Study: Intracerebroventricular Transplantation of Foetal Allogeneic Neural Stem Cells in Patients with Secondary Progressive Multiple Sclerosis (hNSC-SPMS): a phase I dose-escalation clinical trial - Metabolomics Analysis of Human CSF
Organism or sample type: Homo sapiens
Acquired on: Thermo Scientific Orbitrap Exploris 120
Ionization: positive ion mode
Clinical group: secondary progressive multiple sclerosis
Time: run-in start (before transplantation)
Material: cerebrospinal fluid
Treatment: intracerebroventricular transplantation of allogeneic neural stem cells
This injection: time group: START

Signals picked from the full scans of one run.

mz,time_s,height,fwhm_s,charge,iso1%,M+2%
119.0295,250,5.0e4,4,-,-,-
294.8629,250,4.0e4,19,-,-,-
227.9828,251,8.2e4,22,-,-,-
87.0918,253,6.4e4,17,-,-,-
670.1755,253,3.7e4,24,-,-,-
112.5197,254,9.1e4,2,-,-,-
374.1023,254,3.9e4,4,-,-,-
183.9884,256,4.0e4,6,-,-,-
174.9567,257,3.7e4,7,-,-,-
116.9621,258,6.0e4,24,-,-,-
112.5197,258,9.5e4,4,-,-,-
100.5130,263,3.6e4,41,-,-,-
99.0139,267,2.8e5,10,-,-,-
110.5219,273,1.1e5,3,-,-,-
172.9961,275,4.0e4,2,-,-,-
99.0139,276,2.4e5,2,-,-,-
112.5197,278,4.4e4,5,-,-,-
99.0139,280,2.2e5,5,-,-,-
110.5218,283,8.4e4,4,-,-,-
283.3705,283,3.8e4,3,-,-,-
99.0137,283,1.7e5,2,-,-,-
112.5197,283,4.2e4,4,-,-,-
99.0138,284,1.8e5,2,-,-,-
110.5219,284,7.0e4,3,-,-,-
90.0085,285,9.2e4,2,-,-,-
90.0085,287,1.2e5,3,-,-,-
110.5219,288,5.8e4,4,-,-,-
90.0085,290,9.9e4,3,-,-,-
99.0138,290,1.8e5,3,-,-,-
112.5195,292,3.7e4,7,-,-,-
99.0138,293,1.8e5,2,-,-,-
110.5218,294,6.7e4,3,-,-,-
90.0085,294,9.1e4,4,-,-,-
110.5218,295,4.7e4,2,-,-,-
